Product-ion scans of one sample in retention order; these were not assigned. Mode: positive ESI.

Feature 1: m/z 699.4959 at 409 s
117.089; 21 | 157.102; 20 | 157.122; 26 | 175.131; 17 | 186.123; 24 | 247.831; 36 | 267.177; 22 | 273.187; 29 | 302.208; 26 | 305.869; 18 |
325.221; 20 | 351.228; 22 | 380.246; 26 | 389.252; 18 | 409.273; 33 | 409.769; 17 | 438.285; 21 | 467.308; 30 | 467.812; 20 | 496.330; 18 |
696.511; 18 | 699.494; 100

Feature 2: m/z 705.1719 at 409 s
87.040; 13 | 101.093; 11 | 117.086; 15 | 175.129; 12 | 186.191; 5 | 232.797; 5 | 273.182; 5 | 290.153; 9 | 292.223; 5 | 337.108; 5 |
365.135; 100 | 366.141; 9 | 367.277; 5 | 416.250; 5 | 422.300; 5 | 445.280; 6 | 493.865; 5 | 496.336; 7 | 541.433; 5 | 563.380; 10 |
679.469; 6 | 702.573; 6

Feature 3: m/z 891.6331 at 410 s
81.024; 17 | 117.084; 22 | 175.129; 29 | 186.121; 26 | 215.143; 32 | 233.170; 17 | 239.096; 18 | 244.165; 39 | 273.185; 27 | 302.705; 20 |
355.071; 100 | 356.073; 25 | 360.751; 27 | 371.103; 37 | 389.260; 18 | 429.082; 19 | 430.093; 19 | 445.117; 26 | 503.109; 24 | 887.602; 21 |
888.101; 48 | 888.595; 18

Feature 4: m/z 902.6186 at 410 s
123.078; 4 | 157.116; 5 | 163.073; 5 | 185.120; 5 | 195.140; 4 | 203.992; 5 | 217.183; 5 | 339.678; 5 | 411.250; 5 | 507.270; 6 |
507.357; 5 | 619.401; 7 | 749.628; 5 | 779.544; 7 | 840.147; 5 | 858.004; 6 | 899.568; 7 | 899.608; 8 | 900.141; 10 | 900.267; 9 |
900.658; 17 | 902.618; 100

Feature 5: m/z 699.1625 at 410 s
117.089; 88 | 175.128; 46 | 186.124; 86 | 215.145; 55 | 244.162; 64 | 247.829; 62 | 267.175; 69 | 286.857; 87 | 305.871; 58 | 325.215; 97 |
380.250; 68 | 389.254; 72 | 408.290; 41 | 409.268; 51 | 438.287; 66 | 447.293; 46 | 467.310; 100 | 496.325; 53 | 505.337; 71 | 525.857; 48 |
554.362; 62 | 583.902; 47

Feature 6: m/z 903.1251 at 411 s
302.708; 3 | 313.197; 5 | 398.825; 3 | 447.305; 6 | 505.336; 3 | 621.435; 3 | 622.416; 4 | 679.455; 3 | 787.876; 3 | 791.518; 3 |
829.484; 3 | 881.272; 3 | 899.140; 4 | 899.595; 5 | 900.125; 8 | 900.300; 3 | 900.635; 13 | 901.143; 5 | 901.225; 3 | 901.318; 3 |
901.617; 37 | 903.125; 100

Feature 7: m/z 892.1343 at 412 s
99.076; 36 | 101.094; 48 | 117.087; 61 | 157.120; 57 | 175.132; 59 | 185.111; 30 | 186.125; 31 | 214.132; 29 | 233.173; 67 | 244.165; 65 |
273.188; 72 | 301.204; 50 | 302.207; 100 | 360.253; 31 | 445.279; 31 | 447.290; 32 | 505.343; 81 | 621.422; 34 | 679.462; 39 | 737.502; 54 |
888.606; 51 | 889.097; 44

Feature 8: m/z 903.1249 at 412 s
157.117; 4 | 233.181; 3 | 273.185; 4 | 291.214; 2 | 389.251; 3 | 505.335; 5 | 563.378; 3 | 677.434; 2 | 737.507; 3 | 795.545; 2 |
796.522; 2 | 851.567; 4 | 854.599; 3 | 894.135; 2 | 899.600; 3 | 899.669; 3 | 900.146; 9 | 900.590; 4 | 900.654; 12 | 901.156; 6 |
901.613; 26 | 903.125; 100

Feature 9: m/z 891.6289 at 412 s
117.087; 50 | 157.119; 35 | 175.131; 56 | 186.121; 63 | 215.144; 83 | 233.172; 44 | 244.165; 78 | 273.187; 100 | 302.208; 71 | 331.229; 41 |
389.252; 43 | 447.304; 32 | 476.334; 35 | 505.334; 37 | 563.370; 33 | 621.414; 37 | 679.460; 39 | 737.501; 46 | 795.548; 35 | 887.598; 55 |
888.092; 69 | 888.599; 58

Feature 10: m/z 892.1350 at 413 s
101.093; 77 | 115.069; 33 | 117.086; 59 | 175.132; 49 | 186.123; 42 | 215.143; 81 | 233.175; 38 | 244.164; 77 | 273.186; 100 | 302.205; 60 |
302.708; 30 | 360.249; 52 | 389.258; 33 | 447.296; 43 | 505.329; 58 | 563.379; 65 | 621.417; 68 | 679.463; 51 | 737.503; 39 | 853.588; 32 |
888.101; 54 | 888.596; 45

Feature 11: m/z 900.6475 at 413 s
115.069; 20 | 117.086; 44 | 157.117; 27 | 264.183; 25 | 292.224; 21 | 302.211; 21 | 319.752; 18 | 360.244; 29 | 389.277; 17 | 561.361; 18 |
563.367; 20 | 621.417; 33 | 679.457; 19 | 679.576; 20 | 737.501; 22 | 738.491; 17 | 738.520; 20 | 795.547; 25 | 797.514; 18 | 898.664; 20 |
899.147; 48 | 900.649; 100

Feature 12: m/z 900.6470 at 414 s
157.096; 83 | 175.126; 50 | 186.120; 44 | 206.148; 41 | 233.175; 100 | 235.161; 53 | 273.186; 67 | 274.204; 53 | 291.213; 47 | 331.726; 72 |
389.264; 56 | 505.331; 71 | 506.340; 43 | 563.371; 65 | 621.415; 77 | 622.419; 51 | 679.454; 100 | 735.505; 41 | 738.509; 50 | 795.548; 47 |
853.589; 88 | 899.125; 44

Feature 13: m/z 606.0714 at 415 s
99.077; 33 | 101.094; 30 | 117.088; 67 | 175.131; 45 | 193.769; 83 | 232.110; 49 | 244.162; 36 | 251.814; 42 | 290.164; 32 | 319.182; 30 |
365.144; 33 | 366.132; 28 | 409.274; 29 | 438.288; 36 | 438.788; 35 | 447.293; 31 | 502.301; 38 | 529.400; 100 | 575.910; 33 | 603.424; 43 |
603.494; 39 | 604.464; 45

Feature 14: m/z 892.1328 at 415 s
99.076; 72 | 101.092; 41 | 117.087; 100 | 157.102; 47 | 157.119; 45 | 175.130; 55 | 186.121; 56 | 215.144; 82 | 244.165; 69 | 264.181; 45 |
273.185; 96 | 302.207; 79 | 331.230; 73 | 389.253; 37 | 447.298; 74 | 505.335; 74 | 563.376; 57 | 621.419; 40 | 679.458; 47 | 737.513; 38 |
795.538; 40 | 888.103; 42

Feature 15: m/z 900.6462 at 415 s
99.079; 22 | 117.085; 31 | 157.099; 20 | 186.121; 23 | 273.187; 27 | 302.204; 20 | 389.274; 17 | 447.293; 17 | 505.334; 31 | 506.335; 18 |
563.375; 38 | 622.425; 24 | 679.494; 21 | 735.491; 19 | 737.495; 25 | 739.511; 18 | 784.009; 15 | 795.545; 27 | 853.569; 20 | 891.633; 34 |
898.759; 19 | 900.641; 100

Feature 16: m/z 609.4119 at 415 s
99.075; 9 | 117.096; 6 | 156.068; 5 | 175.092; 6 | 175.132; 9 | 207.016; 6 | 213.123; 6 | 233.106; 8 | 244.010; 6 | 251.817; 5 |
261.134; 6 | 271.154; 7 | 290.150; 10 | 328.677; 10 | 357.197; 6 | 365.138; 6 | 380.759; 9 | 438.295; 7 | 529.402; 18 | 539.268; 10 |
541.262; 7 | 609.412; 100

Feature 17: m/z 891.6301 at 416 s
99.075; 31 | 101.091; 45 | 117.088; 69 | 157.121; 28 | 159.137; 30 | 175.132; 34 | 186.124; 73 | 215.144; 85 | 233.171; 28 | 244.165; 100 |
273.187; 68 | 302.205; 44 | 302.711; 27 | 331.229; 26 | 360.250; 29 | 389.267; 28 | 447.297; 53 | 563.383; 42 | 679.459; 38 | 737.502; 50 |
795.547; 39 | 853.587; 28

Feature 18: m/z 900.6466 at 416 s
87.041; 27 | 117.086; 19 | 175.133; 32 | 186.121; 27 | 233.174; 17 | 244.163; 32 | 331.229; 29 | 389.253; 22 | 447.291; 16 | 448.297; 15 |
505.335; 46 | 563.374; 38 | 564.377; 13 | 621.421; 57 | 679.458; 29 | 680.458; 22 | 737.503; 30 | 738.509; 20 | 853.596; 24 | 892.635; 17 |
898.661; 14 | 900.655; 100

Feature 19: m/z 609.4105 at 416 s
87.037; 7 | 101.095; 8 | 115.071; 9 | 117.091; 9 | 174.071; 6 | 175.127; 6 | 176.139; 6 | 193.775; 7 | 195.108; 6 | 213.790; 7 |
233.110; 11 | 247.833; 6 | 261.128; 10 | 262.136; 8 | 305.881; 6 | 329.176; 7 | 342.216; 9 | 356.192; 7 | 365.145; 8 | 467.812; 6 |
574.316; 8 | 609.411; 100

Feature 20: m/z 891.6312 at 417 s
99.078; 33 | 117.088; 79 | 157.119; 40 | 159.137; 34 | 175.133; 78 | 186.124; 61 | 215.145; 98 | 233.175; 67 | 244.165; 100 | 273.187; 92 |
302.209; 82 | 302.711; 38 | 331.229; 56 | 360.251; 37 | 389.257; 44 | 447.297; 48 | 505.335; 48 | 563.374; 35 | 621.420; 51 | 679.458; 48 |
737.504; 57 | 853.584; 40

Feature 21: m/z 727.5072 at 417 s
117.088; 5 | 174.155; 6 | 195.148; 5 | 244.167; 5 | 253.097; 6 | 266.994; 7 | 360.139; 6 | 415.771; 5 | 651.387; 5 | 664.452; 7 |
665.477; 9 | 685.438; 16 | 723.483; 7 | 724.474; 6 | 724.836; 9 | 725.053; 6 | 725.141; 7 | 725.418; 7 | 725.491; 8 | 725.581; 50 |
725.830; 12 | 727.507; 100

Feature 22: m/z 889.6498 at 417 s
117.088; 81 | 157.101; 37 | 157.120; 42 | 159.138; 45 | 175.130; 81 | 186.122; 100 | 215.145; 52 | 233.176; 52 | 244.164; 64 | 273.186; 69 |
302.205; 71 | 331.213; 38 | 371.241; 35 | 389.250; 84 | 447.289; 94 | 505.338; 63 | 563.377; 87 | 621.423; 90 | 679.463; 71 | 737.498; 56 |
795.553; 56 | 853.592; 41

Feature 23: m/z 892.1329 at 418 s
99.077; 29 | 101.091; 28 | 117.087; 54 | 157.102; 34 | 157.119; 39 | 175.131; 49 | 186.122; 66 | 215.145; 56 | 233.174; 56 | 244.165; 100 |
273.187; 83 | 302.209; 70 | 331.230; 36 | 360.248; 28 | 389.260; 36 | 447.296; 35 | 505.335; 35 | 563.378; 36 | 621.421; 50 | 679.458; 43 |
737.503; 35 | 853.581; 32

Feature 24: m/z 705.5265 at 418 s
99.077; 11 | 108.083; 7 | 115.107; 12 | 117.087; 36 | 137.109; 10 | 145.119; 7 | 173.152; 11 | 174.156; 9 | 175.134; 10 | 213.782; 10 |
227.195; 8 | 231.198; 8 | 233.176; 30 | 234.157; 6 | 263.196; 6 | 283.264; 11 | 291.210; 6 | 292.732; 7 | 357.200; 6 | 365.135; 100 |
366.140; 31 | 702.503; 9

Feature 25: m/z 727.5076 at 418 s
86.098; 6 | 115.077; 3 | 115.109; 8 | 189.118; 3 | 243.098; 3 | 270.188; 4 | 302.218; 3 | 309.277; 8 | 365.133; 3 | 534.156; 3 |
552.334; 4 | 603.419; 3 | 665.455; 4 | 685.437; 5 | 687.442; 5 | 724.483; 5 | 724.813; 6 | 725.025; 17 | 725.487; 11 | 725.591; 24 |
725.845; 5 | 727.507; 100

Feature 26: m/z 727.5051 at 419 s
101.090; 3 | 115.072; 4 | 115.113; 3 | 117.089; 4 | 173.153; 9 | 243.174; 3 | 277.699; 3 | 348.189; 3 | 417.230; 3 | 609.419; 3 |
664.005; 3 | 665.485; 3 | 678.908; 3 | 685.437; 5 | 724.395; 3 | 724.989; 5 | 725.035; 11 | 725.162; 8 | 725.500; 19 | 725.597; 35 |
725.828; 14 | 727.510; 100

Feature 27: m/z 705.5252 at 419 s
87.040; 15 | 99.075; 7 | 101.091; 8 | 102.098; 4 | 108.081; 6 | 115.072; 10 | 115.107; 13 | 117.088; 37 | 137.102; 9 | 162.078; 4 |
166.127; 7 | 173.152; 9 | 175.133; 26 | 227.207; 6 | 231.195; 6 | 233.172; 13 | 261.136; 5 | 283.260; 11 | 291.215; 8 | 365.137; 100 |
366.139; 10 | 687.499; 5

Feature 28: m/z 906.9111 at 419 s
902.622; 61 | 903.125; 100 | 903.625; 54 | 904.126; 20 | 904.631; 7 | 906.910; 10

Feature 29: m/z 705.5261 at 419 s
108.081; 16 | 115.068; 7 | 115.108; 14 | 117.087; 34 | 137.104; 9 | 157.101; 6 | 158.126; 7 | 166.124; 6 | 173.152; 27 | 174.148; 7 |
175.129; 26 | 221.144; 6 | 227.201; 7 | 233.174; 17 | 267.175; 6 | 283.260; 11 | 291.220; 9 | 337.107; 7 | 365.136; 100 | 366.141; 15 |
419.011; 6 | 466.344; 8

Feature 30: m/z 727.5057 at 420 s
115.106; 7 | 173.149; 7 | 197.110; 4 | 214.152; 12 | 337.100; 4 | 505.335; 4 | 546.971; 4 | 550.503; 4 | 552.328; 4 | 609.402; 5 |
664.449; 6 | 724.500; 5 | 724.558; 4 | 724.815; 4 | 724.838; 4 | 725.024; 7 | 725.150; 5 | 725.496; 14 | 725.536; 14 | 725.587; 48 |
725.826; 17 | 727.509; 100

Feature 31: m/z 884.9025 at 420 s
87.039; 37 | 99.075; 31 | 101.093; 32 | 108.084; 24 | 115.073; 25 | 117.087; 75 | 137.104; 36 | 157.119; 24 | 166.124; 41 | 175.133; 61 |
195.146; 13 | 204.151; 44 | 231.158; 14 | 233.175; 100 | 234.172; 12 | 262.198; 34 | 291.219; 29 | 309.228; 18 | 367.264; 18 | 541.395; 15 |
657.479; 11 | 884.896; 78

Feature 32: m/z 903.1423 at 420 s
99.077; 22 | 175.133; 14 | 186.120; 28 | 224.172; 13 | 273.198; 19 | 389.247; 22 | 398.277; 18 | 447.282; 19 | 505.357; 14 | 506.325; 16 |
563.367; 23 | 621.415; 19 | 679.448; 28 | 680.471; 19 | 796.557; 14 | 894.981; 13 | 898.799; 13 | 899.588; 19 | 900.149; 100 | 900.642; 85 |
901.152; 43 | 901.600; 21

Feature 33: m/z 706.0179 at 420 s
108.082; 14 | 115.108; 15 | 116.107; 11 | 117.089; 22 | 118.088; 14 | 157.123; 7 | 173.151; 23 | 175.130; 43 | 193.785; 6 | 195.148; 10 |
204.151; 8 | 227.198; 7 | 233.174; 20 | 235.176; 5 | 283.264; 21 | 291.216; 15 | 357.255; 5 | 365.134; 100 | 366.139; 23 | 407.305; 6 |
409.273; 5 | 703.535; 6

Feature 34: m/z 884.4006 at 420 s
99.079; 18 | 108.084; 32 | 117.087; 30 | 137.103; 19 | 157.122; 32 | 159.136; 15 | 166.127; 18 | 175.131; 88 | 195.147; 17 | 204.154; 47 |
224.176; 17 | 231.156; 12 | 233.175; 100 | 253.194; 17 | 262.195; 20 | 291.218; 61 | 291.718; 20 | 309.234; 13 | 445.327; 16 | 599.435; 21 |
882.436; 13 | 884.400; 42

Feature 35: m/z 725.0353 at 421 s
115.108; 25 | 117.085; 29 | 173.156; 16 | 213.785; 16 | 231.190; 19 | 301.223; 19 | 309.278; 17 | 319.681; 17 | 495.264; 18 | 496.250; 20 |
551.323; 27 | 607.363; 18 | 607.399; 40 | 608.305; 16 | 608.404; 21 | 663.454; 100 | 664.458; 40 | 685.407; 18 | 685.446; 28 | 686.435; 23 |
703.490; 19 | 723.482; 64

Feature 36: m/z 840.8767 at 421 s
87.039; 8 | 117.088; 12 | 163.076; 9 | 175.133; 8 | 185.111; 9 | 206.139; 8 | 217.099; 7 | 217.141; 8 | 255.106; 8 | 273.193; 9 |
301.150; 8 | 321.747; 10 | 367.115; 8 | 445.146; 8 | 467.392; 8 | 496.258; 8 | 583.995; 9 | 794.043; 9 | 837.887; 10 | 838.396; 9 |
838.907; 9 | 840.871; 100

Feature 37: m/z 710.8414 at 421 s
99.075; 11 | 108.083; 20 | 115.108; 11 | 117.089; 20 | 157.126; 14 | 166.127; 32 | 233.175; 24 | 234.177; 11 | 272.176; 13 | 311.258; 10 |
365.135; 100 | 366.143; 74 | 447.294; 11 | 563.374; 12 | 679.463; 14 | 680.524; 10 | 707.150; 13 | 707.214; 13 | 707.488; 39 | 707.582; 19 |
707.800; 17 | 708.579; 13

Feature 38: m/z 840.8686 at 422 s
93.031; 8 | 101.091; 9 | 117.082; 10 | 133.084; 11 | 137.102; 6 | 145.071; 6 | 147.041; 11 | 159.141; 11 | 168.102; 8 | 177.110; 7 |
233.173; 12 | 282.171; 6 | 345.042; 6 | 418.261; 8 | 483.344; 7 | 524.167; 7 | 775.999; 6 | 836.812; 7 | 837.888; 13 | 838.383; 16 |
838.898; 17 | 840.873; 100

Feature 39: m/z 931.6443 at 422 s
157.081; 7 | 169.085; 8 | 177.116; 8 | 231.027; 6 | 253.079; 7 | 275.204; 6 | 445.259; 7 | 485.780; 9 | 531.325; 6 | 603.315; 6 |
623.449; 6 | 651.980; 9 | 679.501; 6 | 804.077; 9 | 848.988; 7 | 890.232; 7 | 928.152; 12 | 929.148; 13 | 929.189; 15 | 929.594; 9 |
929.671; 18 | 931.643; 100

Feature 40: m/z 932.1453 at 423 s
101.091; 5 | 115.072; 6 | 157.123; 6 | 166.127; 5 | 186.122; 5 | 255.160; 5 | 302.118; 7 | 302.212; 6 | 360.192; 5 | 429.305; 5 |
621.405; 7 | 883.843; 5 | 928.157; 7 | 928.200; 5 | 929.167; 20 | 929.228; 6 | 929.516; 7 | 929.595; 13 | 929.672; 15 | 930.166; 7 |
930.622; 46 | 932.154; 100

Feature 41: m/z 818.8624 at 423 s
117.085; 30 | 119.047; 8 | 133.085; 7 | 157.123; 11 | 163.075; 7 | 166.089; 6 | 175.132; 7 | 177.114; 12 | 207.101; 9 | 233.174; 15 |
309.258; 7 | 389.259; 7 | 409.261; 7 | 438.295; 7 | 447.325; 8 | 465.953; 7 | 481.012; 7 | 513.112; 7 | 670.451; 10 | 809.585; 7 |
816.389; 9 | 818.862; 100

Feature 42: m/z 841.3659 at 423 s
101.095; 22 | 117.089; 26 | 133.083; 49 | 133.119; 26 | 163.077; 22 | 175.132; 25 | 191.122; 25 | 300.119; 25 | 382.225; 22 | 403.987; 30 |
409.276; 28 | 445.316; 24 | 497.242; 24 | 581.385; 25 | 776.970; 25 | 798.804; 25 | 808.124; 35 | 838.391; 26 | 838.800; 35 | 839.372; 28 |
839.666; 72 | 841.373; 100

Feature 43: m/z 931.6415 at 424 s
101.090; 4 | 157.118; 5 | 215.142; 3 | 243.157; 3 | 291.221; 4 | 296.184; 3 | 360.247; 3 | 369.218; 3 | 389.269; 4 | 601.436; 3 |
679.459; 3 | 744.462; 4 | 795.537; 6 | 808.476; 3 | 839.994; 3 | 845.540; 3 | 928.130; 4 | 928.673; 3 | 929.166; 11 | 929.592; 3 |
929.636; 5 | 931.642; 100

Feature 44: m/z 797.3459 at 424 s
89.056; 8 | 108.084; 7 | 133.080; 11 | 206.140; 7 | 208.104; 6 | 233.179; 17 | 251.132; 9 | 267.201; 8 | 282.902; 8 | 327.825; 6 |
328.174; 6 | 349.259; 12 | 380.247; 8 | 439.787; 6 | 621.624; 8 | 679.476; 7 | 785.930; 8 | 793.877; 9 | 794.368; 11 | 795.535; 10 |
795.632; 26 | 797.344; 100

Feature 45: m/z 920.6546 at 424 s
87.039; 27 | 99.076; 28 | 101.091; 34 | 117.087; 35 | 157.119; 37 | 175.133; 26 | 215.146; 27 | 244.167; 60 | 273.192; 42 | 291.214; 29 |
302.205; 23 | 302.708; 25 | 389.255; 22 | 447.310; 30 | 563.384; 31 | 737.502; 24 | 795.543; 36 | 911.631; 23 | 916.618; 100 | 917.126; 76 |
917.607; 26 | 918.118; 24

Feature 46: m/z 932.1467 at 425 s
117.090; 2 | 273.183; 3 | 302.208; 2 | 375.938; 2 | 485.188; 2 | 503.310; 3 | 505.320; 3 | 570.974; 2 | 619.394; 2 | 621.422; 5 |
680.468; 2 | 737.504; 3 | 795.563; 4 | 864.575; 2 | 920.637; 3 | 928.141; 2 | 928.655; 3 | 929.171; 9 | 929.671; 6 | 930.163; 6 |
930.635; 18 | 932.144; 100

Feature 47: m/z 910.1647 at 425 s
108.082; 22 | 115.071; 25 | 117.088; 60 | 137.103; 48 | 157.091; 10 | 157.121; 50 | 159.138; 34 | 175.132; 100 | 204.152; 19 | 229.145; 10 |
231.167; 15 | 233.174; 57 | 234.177; 17 | 253.188; 16 | 262.221; 11 | 291.219; 29 | 292.218; 20 | 329.242; 10 | 349.253; 18 | 349.759; 11 |
599.439; 12 | 621.958; 11

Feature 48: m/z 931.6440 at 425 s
99.079; 2 | 157.096; 2 | 157.119; 1 | 175.130; 2 | 186.120; 1 | 302.210; 2 | 331.209; 1 | 448.305; 1 | 505.331; 2 | 621.415; 1 |
679.454; 2 | 680.462; 2 | 737.500; 2 | 795.510; 1 | 796.546; 1 | 855.583; 2 | 921.727; 1 | 928.176; 2 | 929.157; 6 | 929.585; 3 |
929.664; 13 | 931.643; 100

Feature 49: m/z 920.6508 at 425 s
99.075; 26 | 117.088; 39 | 175.129; 45 | 186.121; 35 | 206.142; 27 | 215.145; 37 | 233.176; 31 | 244.165; 100 | 273.187; 26 | 302.209; 39 |
302.714; 33 | 331.222; 32 | 447.303; 26 | 503.328; 30 | 505.336; 32 | 563.376; 42 | 679.465; 55 | 737.504; 54 | 853.588; 39 | 911.624; 29 |
916.626; 81 | 917.117; 49

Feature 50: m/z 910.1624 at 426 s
87.040; 26 | 99.076; 54 | 101.091; 20 | 102.096; 15 | 108.081; 28 | 115.072; 31 | 116.076; 15 | 117.086; 91 | 137.102; 55 | 157.121; 22 |
158.128; 17 | 166.127; 21 | 175.132; 98 | 204.152; 47 | 233.174; 100 | 262.191; 37 | 271.213; 21 | 291.214; 42 | 309.225; 23 | 320.242; 31 |
349.260; 30 | 773.575; 15

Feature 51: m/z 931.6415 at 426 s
215.146; 4 | 233.177; 1 | 273.186; 1 | 360.754; 1 | 389.248; 1 | 447.296; 3 | 483.246; 1 | 503.312; 2 | 505.327; 2 | 621.430; 4 |
622.434; 1 | 679.457; 1 | 737.494; 3 | 795.540; 2 | 796.547; 2 | 853.601; 3 | 913.623; 1 | 927.205; 1 | 928.660; 1 | 929.163; 12 |
929.667; 10 | 931.643; 100

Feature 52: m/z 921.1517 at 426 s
117.087; 66 | 175.133; 66 | 186.123; 93 | 215.143; 53 | 233.171; 48 | 244.167; 54 | 273.187; 86 | 291.216; 40 | 302.206; 59 | 389.268; 48 |
418.285; 39 | 447.303; 46 | 476.317; 38 | 505.339; 50 | 563.376; 56 | 621.419; 100 | 679.456; 51 | 737.508; 52 | 738.497; 35 | 795.539; 45 |
853.579; 75 | 917.126; 52

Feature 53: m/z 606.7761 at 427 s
101.092; 30 | 108.083; 61 | 111.078; 10 | 115.071; 30 | 117.089; 100 | 118.095; 17 | 126.088; 10 | 137.101; 30 | 138.109; 10 | 157.121; 22 |
166.124; 24 | 175.132; 52 | 179.105; 11 | 204.155; 16 | 233.175; 18 | 261.129; 10 | 315.991; 10 | 365.129; 22 | 367.211; 10 | 603.235; 10 |
603.425; 13 | 603.487; 13

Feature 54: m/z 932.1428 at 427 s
101.090; 2 | 157.109; 2 | 175.131; 2 | 186.120; 1 | 244.170; 2 | 264.193; 1 | 302.212; 1 | 389.249; 1 | 418.795; 1 | 447.290; 1 |
505.345; 2 | 506.340; 1 | 621.420; 1 | 679.473; 1 | 680.461; 1 | 737.504; 2 | 853.597; 1 | 928.158; 1 | 929.163; 9 | 929.666; 13 |
930.176; 6 | 932.146; 100

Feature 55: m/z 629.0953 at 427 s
108.081; 8 | 115.071; 7 | 155.077; 6 | 161.081; 5 | 175.132; 15 | 203.094; 4 | 213.118; 4 | 213.792; 4 | 233.169; 4 | 247.826; 5 |
261.133; 8 | 262.132; 5 | 438.290; 6 | 447.289; 4 | 479.995; 4 | 530.336; 4 | 591.380; 7 | 599.288; 4 | 608.583; 4 | 625.498; 7 |
626.508; 5 | 629.092; 100

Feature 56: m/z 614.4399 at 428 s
99.077; 36 | 101.089; 22 | 108.081; 79 | 117.088; 100 | 137.105; 76 | 157.100; 24 | 166.126; 73 | 175.131; 57 | 186.122; 37 | 195.148; 32 |
195.804; 33 | 206.139; 26 | 215.147; 62 | 224.169; 33 | 233.180; 33 | 235.168; 34 | 264.187; 32 | 302.204; 20 | 331.214; 21 | 447.298; 25 |
505.334; 78 | 506.343; 31

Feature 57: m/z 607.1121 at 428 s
87.040; 17 | 99.076; 21 | 101.093; 19 | 108.083; 45 | 115.072; 32 | 117.088; 98 | 137.103; 47 | 159.138; 11 | 166.126; 30 | 173.118; 12 |
175.129; 100 | 176.131; 13 | 191.127; 12 | 204.153; 25 | 224.166; 12 | 233.169; 34 | 281.127; 10 | 309.223; 15 | 337.100; 12 | 350.258; 11 |
483.349; 12 | 605.380; 16

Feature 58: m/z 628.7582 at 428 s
101.090; 5 | 117.089; 5 | 155.075; 11 | 156.071; 6 | 175.092; 9 | 183.080; 4 | 193.771; 6 | 213.121; 7 | 233.107; 7 | 247.828; 6 |
261.137; 9 | 263.135; 6 | 291.158; 6 | 302.714; 5 | 329.187; 4 | 342.233; 4 | 344.910; 4 | 358.206; 5 | 386.224; 5 | 621.419; 5 |
625.500; 9 | 628.760; 100

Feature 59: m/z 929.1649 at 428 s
117.090; 19 | 157.101; 28 | 175.130; 17 | 186.123; 29 | 204.156; 20 | 206.135; 13 | 216.158; 11 | 233.175; 24 | 331.229; 28 | 389.777; 12 |
445.277; 11 | 447.284; 11 | 621.411; 24 | 679.459; 30 | 737.504; 24 | 795.544; 14 | 853.576; 15 | 918.695; 12 | 921.161; 13 | 925.110; 12 |
927.420; 11 | 929.165; 100

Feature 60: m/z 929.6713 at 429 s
99.057; 7 | 99.076; 9 | 117.087; 9 | 186.124; 15 | 215.143; 12 | 233.175; 8 | 273.194; 13 | 274.192; 8 | 302.209; 10 | 447.304; 18 |
505.335; 9 | 563.385; 17 | 618.910; 7 | 679.462; 14 | 737.501; 22 | 795.500; 8 | 796.543; 7 | 911.636; 7 | 920.664; 11 | 927.185; 10 |
927.706; 10 | 929.665; 100

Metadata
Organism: Homo sapiens
Acquired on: maXis
Study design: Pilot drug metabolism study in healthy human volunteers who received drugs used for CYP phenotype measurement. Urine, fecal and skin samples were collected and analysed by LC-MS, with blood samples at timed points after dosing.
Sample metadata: material: skin; clinical group: healthy
Title: DrugMetabolism
